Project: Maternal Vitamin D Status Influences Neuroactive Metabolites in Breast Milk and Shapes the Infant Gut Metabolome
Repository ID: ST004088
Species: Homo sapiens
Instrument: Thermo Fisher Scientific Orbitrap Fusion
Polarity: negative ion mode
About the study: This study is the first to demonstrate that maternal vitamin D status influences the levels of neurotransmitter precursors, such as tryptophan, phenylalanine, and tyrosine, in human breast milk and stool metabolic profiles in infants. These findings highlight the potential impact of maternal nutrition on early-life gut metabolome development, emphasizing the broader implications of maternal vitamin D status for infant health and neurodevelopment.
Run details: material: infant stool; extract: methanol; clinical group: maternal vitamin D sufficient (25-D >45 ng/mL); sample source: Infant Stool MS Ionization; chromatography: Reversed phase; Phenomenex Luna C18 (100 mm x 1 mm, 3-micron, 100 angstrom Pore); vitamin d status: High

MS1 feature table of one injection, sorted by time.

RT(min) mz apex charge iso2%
6.38 114.934 2.6e4 - -
6.38 103.040 3.9e4 1 -
6.38 202.084 1.9e4 - -
6.40 117.019 7.3e4 - -
6.40 117.929 5.9e4 - -
6.40 191.020 9.6e4 - -
6.40 145.051 4.7e4 - -
6.40 131.071 2.6e4 - -
6.41 202.072 2.0e4 - -
6.43 103.040 4.4e4 - -
6.43 112.986 4.3e4 - -
6.45 145.051 5.0e4 - -
6.46 112.985 3.9e4 - -
6.46 103.040 3.9e4 - -
6.48 145.051 5.7e4 - -
6.49 289.104 4.5e4 - -
6.49 202.071 1.8e4 - -
6.52 207.931 8.9e4 1 -
6.52 103.040 3.2e4 - -
6.53 115.040 2.9e4 - -
6.54 112.985 4.3e4 - -
6.55 103.040 3.3e4 - -
6.55 145.051 5.5e4 - -
6.58 144.067 7.1e4 - -
6.58 112.985 4.6e4 - -
6.60 129.056 1.1e5 - -
6.60 117.019 6.4e4 - -
6.60 117.929 5.7e4 - -
6.60 145.051 5.2e4 - -
6.60 114.934 2.3e4 - -
6.60 116.035 1.9e4 - -
6.60 202.072 1.8e4 - -
6.61 129.056 1.1e5 - -
6.62 114.934 2.5e4 - -
6.63 144.992 2.4e4 - -
6.64 103.040 2.9e4 - -
6.65 144.067 8.0e4 - -
6.65 121.029 6.0e4 - -
6.65 117.929 5.3e4 - -
6.66 123.009 2.3e4 - -
6.66 142.051 1.8e4 - -
6.67 144.067 7.4e4 - -
6.69 115.040 3.1e4 - -
6.69 159.066 2.2e4 - -
6.69 146.939 6.0e4 - -
6.69 112.986 5.0e4 - -
6.70 322.898 3.1e4 - -
6.71 207.931 9.3e4 - -
6.72 129.056 1.0e5 - -
6.72 115.040 2.6e4 - -
6.74 144.067 7.1e4 - -
6.75 115.040 3.1e4 - -
6.75 131.071 2.4e4 - -
6.77 117.929 5.5e4 - -
6.77 202.071 1.9e4 - -
6.80 218.986 2.1e4 - -
6.85 144.067 7.5e4 - -
6.85 145.051 4.6e4 - -
6.85 112.985 4.1e4 - -
6.86 121.029 5.6e4 - -
6.86 202.071 2.4e4 - -
6.90 117.929 5.3e4 - -
6.92 121.029 5.0e4 - -
6.92 114.934 2.1e4 - -
6.93 112.986 4.4e4 - -
6.94 207.931 8.7e4 - -
6.94 117.019 6.8e4 - -
6.96 145.051 4.7e4 - -
6.97 144.067 7.3e4 - -
6.97 131.071 2.6e4 - -
6.97 123.009 2.2e4 - -
6.98 121.029 5.4e4 - -
6.98 114.934 2.4e4 - -
7.01 114.934 2.3e4 - -
7.02 145.931 8.4e4 - -
7.03 146.939 6.5e4 - -
7.04 190.928 1.1e5 - -
7.05 112.986 4.4e4 - -
7.07 117.019 7.1e4 - -
7.07 144.067 6.9e4 - -
7.07 131.035 2.5e4 - -
7.07 121.029 5.7e4 - -
7.08 202.084 1.9e4 - -
7.09 117.929 5.2e4 - -
7.09 161.046 1.9e4 - -
7.10 146.939 6.0e4 - -
7.10 123.009 2.2e4 - -
7.11 114.934 2.1e4 - -
7.12 117.929 5.4e4 - -
7.12 117.019 6.1e4 - -
7.12 145.051 4.5e4 - -
7.13 188.056 4.0e4 - -
7.13 202.072 2.5e4 - -
7.14 170.046 4.3e4 - -
7.14 115.040 3.0e4 - -
7.16 191.020 7.4e4 - -
7.16 144.067 6.7e4 - -
7.16 145.051 4.8e4 - -
7.16 114.934 2.1e4 - -
7.17 181.037 4.8e4 - -
